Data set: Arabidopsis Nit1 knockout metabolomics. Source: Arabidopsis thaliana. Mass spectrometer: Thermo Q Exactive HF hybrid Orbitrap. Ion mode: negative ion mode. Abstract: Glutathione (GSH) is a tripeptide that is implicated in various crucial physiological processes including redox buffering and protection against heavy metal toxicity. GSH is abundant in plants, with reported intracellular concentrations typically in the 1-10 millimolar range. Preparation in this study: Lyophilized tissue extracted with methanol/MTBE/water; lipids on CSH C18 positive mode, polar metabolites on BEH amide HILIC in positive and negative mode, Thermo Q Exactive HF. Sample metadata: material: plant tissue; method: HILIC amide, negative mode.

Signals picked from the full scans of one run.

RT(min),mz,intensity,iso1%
7.93,144.029,6.7e5,-
7.93,159.077,1.2e6,-
7.93,360.115,3.0e5,-
7.93,373.100,2.5e5,-
7.94,146.965,8.5e5,-
7.95,61.987,3.2e6,-
7.96,252.055,6.9e5,-
7.96,130.050,3.5e6,7
7.97,163.060,3.4e6,6
7.97,174.040,2.8e6,7
7.97,179.001,2.3e6,-
7.97,89.023,2.1e6,-
7.97,71.013,1.8e6,-
7.97,146.965,1.7e6,-
7.97,193.071,1.2e6,7
7.97,294.045,9.5e5,-
7.97,91.058,8.6e5,-
7.97,188.056,8.6e5,-
7.97,72.992,6.4e5,-
7.97,105.018,5.6e5,-
7.97,254.015,4.2e5,-
7.97,345.104,3.4e5,-
7.97,374.094,3.4e5,-
7.97,154.998,3.3e5,-
7.97,113.023,3.1e5,-
7.97,215.115,3.0e5,-
7.97,221.066,3.0e5,-
7.97,359.120,3.0e5,-
7.97,158.045,2.9e5,-
7.97,75.007,2.7e5,-
7.97,227.997,2.4e5,-
7.98,207.051,2.7e6,8
7.98,287.052,2.4e6,12
7.98,417.079,1.4e6,20
7.98,419.141,9.3e5,15
7.98,111.019,7.4e5,-
7.98,245.030,6.5e5,7
7.98,237.044,5.4e5,-
7.98,117.018,4.3e5,-
7.98,277.054,3.4e5,-
7.98,229.937,2.8e5,-
7.99,303.072,3.7e6,12
7.99,101.023,8.8e5,-
7.99,366.068,7.8e5,-
7.99,385.045,2.9e5,-
7.99,131.158,2.6e5,-
7.99,215.023,3.2e5,-
8.00,160.061,5.5e5,-
8.00,174.051,3.3e5,-
8.00,131.045,3.1e5,-
8.01,91.002,2.2e6,-
8.04,346.099,2.5e6,13
8.04,493.178,1.2e6,21
8.04,146.081,8.1e5,-
8.04,159.077,5.1e5,-
8.04,110.984,3.9e5,-
8.05,329.109,3.1e6,11
8.05,283.104,2.2e6,12
8.05,341.091,3.2e5,-
8.05,251.077,3.2e5,-
8.06,78.958,4.5e5,-
8.06,395.096,1.8e6,12
8.06,183.974,4.3e5,-
8.06,449.152,3.9e5,-
8.07,351.070,2.0e6,10
8.07,302.073,1.6e6,9
8.07,239.077,1.1e6,9
8.07,450.156,2.7e5,-
8.07,146.045,2.5e5,-
8.08,310.057,9.5e5,13
8.09,213.078,2.8e5,-
8.11,78.958,2.3e6,-
8.11,222.978,1.6e6,-
8.11,225.004,1.1e6,10
8.11,278.052,9.8e5,16
8.11,233.078,5.9e5,-
8.11,255.000,5.7e5,-
8.11,427.117,5.0e5,25
8.11,234.044,3.8e5,-
8.11,210.910,3.1e5,-
8.11,250.039,2.9e5,29
8.11,99.008,2.8e5,-
8.11,419.047,2.7e5,-
8.12,74.023,1.6e6,-
8.12,119.053,1.5e6,-
8.12,184.025,7.4e5,11
8.12,244.960,6.4e5,-
8.12,389.131,4.8e5,10
8.12,356.953,4.1e5,-
8.12,133.003,2.9e5,-
8.12,375.060,2.8e5,-
8.13,295.104,2.5e6,12
8.13,129.018,1.3e6,-
8.13,180.059,1.2e6,21
8.13,133.042,1.1e6,-
8.13,285.086,1.1e6,-
8.13,239.059,7.4e5,7
8.13,259.091,7.3e5,-
8.13,195.962,6.3e5,-
8.13,419.141,6.2e5,18
